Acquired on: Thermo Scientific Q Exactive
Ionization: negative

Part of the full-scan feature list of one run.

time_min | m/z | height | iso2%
5.68 | 417.213 | 3.5e4 | -
5.68 | 473.276 | 3.2e4 | -
5.68 | 461.239 | 3.2e4 | -
5.68 | 535.291 | 3.2e4 | -
5.69 | 97.066 | 2.0e5 | -
5.69 | 363.202 | 1.8e5 | -
5.69 | 99.045 | 1.7e5 | -
5.69 | 305.160 | 1.3e5 | -
5.69 | 317.160 | 1.3e5 | -
5.69 | 205.989 | 1.2e5 | -
5.69 | 311.169 | 1.2e5 | -
5.69 | 421.244 | 1.1e5 | -
5.69 | 437.239 | 1.1e5 | -
5.69 | 111.045 | 1.0e5 | -
5.69 | 375.202 | 9.7e4 | -
5.69 | 477.270 | 8.8e4 | -
5.69 | 419.228 | 8.7e4 | -
5.69 | 177.077 | 8.5e4 | -
5.69 | 299.150 | 8.1e4 | -
5.69 | 357.192 | 7.3e4 | -
5.69 | 273.134 | 7.2e4 | -
5.69 | 405.213 | 7.0e4 | -
5.69 | 93.035 | 6.9e4 | -
5.69 | 137.061 | 6.7e4 | -
5.69 | 345.192 | 6.6e4 | -
5.69 | 335.171 | 6.6e4 | -
5.69 | 99.047 | 6.5e4 | -
5.69 | 346.260 | 6.1e4 | -
5.69 | 321.155 | 5.8e4 | -
5.69 | 261.134 | 5.8e4 | -
5.69 | 393.213 | 5.7e4 | -
5.69 | 301.166 | 5.5e4 | -
5.69 | 449.239 | 5.5e4 | -
5.69 | 116.044 | 5.5e4 | -
5.69 | 186.017 | 5.4e4 | -
5.69 | 144.045 | 5.2e4 | -
5.69 | 253.086 | 5.1e4 | -
5.69 | 173.082 | 4.8e4 | -
5.69 | 100.004 | 4.7e4 | -
5.69 | 291.145 | 4.7e4 | -
5.69 | 233.103 | 4.7e4 | -
5.69 | 379.234 | 4.6e4 | -
5.69 | 204.968 | 4.5e4 | -
5.69 | 327.181 | 4.5e4 | -
5.69 | 124.040 | 4.3e4 | -
5.69 | 161.082 | 4.2e4 | -
5.69 | 321.192 | 4.2e4 | -
5.69 | 475.254 | 4.1e4 | -
5.69 | 90.019 | 4.1e4 | -
5.69 | 123.049 | 4.0e4 | -
5.69 | 84.009 | 3.9e4 | -
5.69 | 511.275 | 3.9e4 | -
5.69 | 329.161 | 3.9e4 | -
5.69 | 195.103 | 3.8e4 | -
5.69 | 289.129 | 3.6e4 | -
5.69 | 283.155 | 3.5e4 | -
5.69 | 403.197 | 3.5e4 | -
5.69 | 387.202 | 3.5e4 | -
5.69 | 219.087 | 3.4e4 | -
5.69 | 333.192 | 3.4e4 | -
5.69 | 169.051 | 3.3e4 | -
5.69 | 135.051 | 3.3e4 | -
5.69 | 491.286 | 3.2e4 | -
5.69 | 463.254 | 3.2e4 | -
5.69 | 151.062 | 3.0e4 | -
5.70 | 108.013 | 3.4e5 | -
5.70 | 113.061 | 3.2e5 | -
5.70 | 74.024 | 2.2e5 | -
5.70 | 130.061 | 1.9e5 | -
5.70 | 168.066 | 1.6e5 | -
5.70 | 259.118 | 1.3e5 | -
5.70 | 325.184 | 1.0e5 | -
5.70 | 137.025 | 9.9e4 | -
5.70 | 215.051 | 9.6e4 | -
5.70 | 460.330 | 8.4e4 | -
5.70 | 95.050 | 8.4e4 | -
5.70 | 115.077 | 8.2e4 | -
5.70 | 275.065 | 7.5e4 | -
5.70 | 148.907 | 7.3e4 | -
5.70 | 105.038 | 6.6e4 | -
5.70 | 217.108 | 6.4e4 | -
5.70 | 94.030 | 6.3e4 | -
5.70 | 277.129 | 6.1e4 | -
5.70 | 124.007 | 5.9e4 | -
5.70 | 275.150 | 5.8e4 | -
5.70 | 122.061 | 5.7e4 | -
5.70 | 142.051 | 5.4e4 | -
5.70 | 72.009 | 5.4e4 | -
5.70 | 315.145 | 5.3e4 | -
5.70 | 203.092 | 5.3e4 | -
5.70 | 153.056 | 4.6e4 | -
5.70 | 136.052 | 4.4e4 | -
5.70 | 71.014 | 4.2e4 | -
5.70 | 235.181 | 4.2e4 | -
5.70 | 139.051 | 4.0e4 | -
5.70 | 225.113 | 3.9e4 | -
5.70 | 152.047 | 3.9e4 | -
5.70 | 284.268 | 3.7e4 | -
5.70 | 109.030 | 3.7e4 | -
5.70 | 285.182 | 3.3e4 | -
